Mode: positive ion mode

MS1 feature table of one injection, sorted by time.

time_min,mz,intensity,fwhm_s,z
0.94,1757.529,1.4e1,3,-
0.95,1080.279,4.5e1,3,-
0.95,618.240,3.8e1,2,-
0.95,432.180,3.1e1,3,-
0.95,204.094,2.8e1,4,-
0.95,1126.342,2.8e1,3,-
0.95,157.018,2.4e1,6,-
0.95,305.150,1.5e1,5,-
0.95,106.053,1.2e1,3,-
0.96,725.208,5.2e1,5,-
0.96,112.052,3.4e1,3,-
0.96,133.060,3.4e1,5,-
0.96,577.119,3.3e1,3,-
0.96,370.086,2.8e1,4,-
0.96,306.136,2.5e1,3,-
0.96,696.735,2.3e1,3,-
0.96,414.051,4.7e1,5,-
0.96,448.176,4.2e1,3,-
0.96,337.091,3.2e1,5,-
0.96,559.106,2.1e1,4,-
0.97,836.142,4.6e1,7,-
0.97,776.123,3.5e1,4,-
0.97,1201.255,2.7e1,4,-
0.97,805.180,2.7e1,5,-
0.97,775.147,2.1e1,6,-
0.98,264.026,3.3e1,4,-
0.98,797.139,2.8e1,4,-
0.98,861.124,2.4e1,4,-
0.98,874.089,2.4e1,6,-
0.98,499.119,2.3e1,3,-
0.99,531.071,3.7e1,4,-
0.99,265.025,3.2e1,4,-
0.99,102.057,1.6e1,4,-
1.00,247.048,4.1e1,5,-
1.00,138.061,2.9e1,8,-
1.01,495.024,4.6e1,8,-
1.01,494.018,2.2e1,6,-
1.02,397.052,3.1e1,4,-
1.02,105.116,1.1e1,5,-
1.03,368.007,2.4e1,5,-
1.03,591.997,9.1e0,7,-
1.04,277.972,4.3e1,4,-
1.05,349.994,1.1e1,5,-
1.06,113.969,2.2e1,8,-
1.06,321.975,1.9e1,5,-
1.06,130.971,1.5e1,4,-
1.06,497.018,1.4e1,6,-
1.07,205.958,2.8e1,6,-
1.08,185.015,3.7e1,6,-
1.08,324.975,1.0e1,4,-
1.10,205.955,3.1e1,4,-
1.11,322.974,4.1e1,10,-
1.11,321.966,3.1e1,5,-
1.11,177.965,1.2e1,7,-
1.11,105.110,9.3e0,6,-
1.12,277.115,1.9e1,7,-
1.12,362.000,1.4e1,4,-
1.12,157.018,2.7e1,15,-
1.12,334.981,1.9e1,4,-
1.13,393.988,1.5e1,3,-
1.14,286.927,1.6e1,3,-
1.15,113.965,2.5e1,5,-
1.15,139.041,2.3e1,3,-
1.16,325.050,3.4e1,3,-
1.16,265.023,1.2e1,2,-
1.16,406.996,9.5e0,4,-
1.17,276.124,5.0e1,5,-
1.17,396.037,2.9e1,10,-
1.19,154.970,1.0e1,5,-
1.20,114.975,1.4e1,3,-
1.22,113.967,3.0e1,17,-
1.22,139.028,1.0e1,4,-
1.23,141.962,4.2e1,12,-
1.23,193.933,1.0e1,3,-
1.23,277.109,3.2e1,3,-
1.24,158.966,3.1e1,7,-
1.25,152.060,2.9e1,4,-
1.25,202.951,9.1e0,7,-
1.26,128.075,9.1e0,4,-
1.27,275.997,2.1e1,5,-
1.27,114.978,1.3e1,4,-
1.29,219.107,3.0e1,4,-
1.29,145.971,2.2e1,4,-
1.29,356.159,2.1e1,3,-
1.29,101.025,2.1e1,7,-
1.30,308.093,4.5e1,3,-
1.30,189.045,2.5e1,6,-
1.30,278.039,1.8e1,3,-
1.30,130.088,1.8e1,2,-
1.31,136.066,3.6e1,3,-
1.32,124.040,2.1e1,3,-
1.32,114.971,1.0e1,7,-
1.33,451.053,2.4e1,4,-
1.33,113.022,9.1e0,2,-
1.35,141.964,4.2e1,7,-
1.39,143.968,1.1e1,4,-
1.40,307.040,1.6e1,3,-
1.40,275.999,1.3e1,5,-
1.40,227.014,1.0e1,5,-
1.40,115.042,1.9e1,14,-
1.40,191.023,1.3e1,6,-
1.41,152.061,1.1e1,7,-
1.41,147.084,9.1e0,4,-
1.44,104.055,4.1e1,4,-
1.44,143.964,1.6e1,13,-
1.46,261.065,2.0e1,4,-
1.46,189.044,1.6e1,5,-
1.46,231.097,1.0e1,4,-
1.47,143.038,5.3e1,4,-
1.47,125.026,5.3e1,3,-
1.47,463.989,2.4e1,3,-
1.48,405.991,4.4e1,4,-
1.48,227.026,3.7e1,4,-
1.48,451.987,2.3e1,4,-
1.48,323.091,1.9e1,5,-
1.48,303.997,1.1e1,3,-
1.49,148.064,2.1e1,7,-
1.49,189.049,1.5e1,6,-
1.50,215.024,5.2e1,2,-
1.50,147.032,4.6e1,3,-
1.50,385.096,1.1e1,4,-
1.50,446.983,1.0e1,4,-
1.51,287.984,2.6e1,4,-
1.51,406.156,2.1e1,4,-
1.51,314.983,9.2e0,5,-
1.51,229.159,4.7e1,4,-
1.51,201.963,3.0e1,6,-
1.51,187.110,2.0e1,4,-
1.54,113.968,3.5e1,11,-
1.54,130.019,1.5e1,8,-
1.55,153.046,1.4e1,4,-
1.56,139.011,3.2e1,3,-
1.56,256.132,2.7e1,7,-
1.56,128.957,2.6e1,8,-
1.57,111.029,1.6e1,3,-
1.58,130.053,4.1e1,5,-
1.58,117.937,1.0e1,4,-
1.59,130.971,3.3e1,20,-
1.59,170.086,1.9e1,6,1
1.61,228.971,4.4e1,4,-
1.62,141.961,4.9e1,7,-
1.62,186.958,1.1e1,7,-
1.64,538.133,1.4e1,3,-
1.65,113.965,2.9e1,3,-
1.66,147.047,1.4e1,4,-
1.67,166.065,4.2e1,6,-
1.67,121.067,1.8e1,6,-
1.67,313.584,9.1e0,4,-
1.68,332.140,1.6e1,7,-
1.70,385.097,1.6e1,6,-
1.70,696.106,9.1e0,4,-
1.71,182.085,2.1e1,8,-
1.73,514.135,2.5e1,16,-
1.73,117.939,1.8e1,10,-
1.75,113.965,3.2e1,3,-
1.76,186.961,1.8e1,3,-
1.76,115.973,9.1e0,5,-
1.77,143.967,1.7e1,6,-
1.77,135.949,9.5e0,5,-
1.81,114.973,1.4e1,6,-
1.83,245.078,1.5e1,3,-
1.86,229.161,4.3e1,10,-
1.87,538.139,3.9e1,3,-
1.87,119.053,3.8e1,3,-
1.87,275.569,2.4e1,3,-
1.87,130.969,2.3e1,3,-
1.88,298.574,3.7e1,3,-
1.88,290.988,3.2e1,3,-
1.88,667.085,2.0e1,3,-
1.88,594.165,1.2e1,3,-
1.88,111.033,1.0e1,5,-
1.89,189.964,4.1e1,4,-
1.89,269.167,3.7e1,4,-
1.89,113.967,4.6e1,15,-
1.89,259.045,1.9e1,4,-
1.90,219.055,1.7e1,5,-
1.92,169.018,2.0e1,3,-
1.92,111.027,1.4e1,2,-
1.92,142.051,9.8e0,4,-
1.93,159.031,1.3e1,6,-
1.93,143.961,9.1e0,5,-
2.00,158.009,1.5e1,4,-
2.00,145.935,1.4e1,3,-
2.01,130.972,3.1e1,9,-
2.01,233.152,2.8e1,2,-
2.04,116.074,1.8e1,5,-
2.04,111.021,1.1e1,6,-
2.06,158.006,1.8e1,6,-
2.08,102.016,1.0e1,4,-
2.09,158.010,2.1e1,6,-
2.09,307.089,1.9e1,6,-
2.09,241.163,1.6e1,5,-
2.10,261.150,3.3e1,2,-
2.10,114.976,1.7e1,3,-
2.11,246.153,1.3e1,5,-
2.11,112.961,1.1e1,11,-
2.12,145.937,1.7e1,5,-
2.13,113.969,4.6e1,16,-
2.14,307.083,1.7e1,5,-
2.14,139.030,9.1e0,4,-
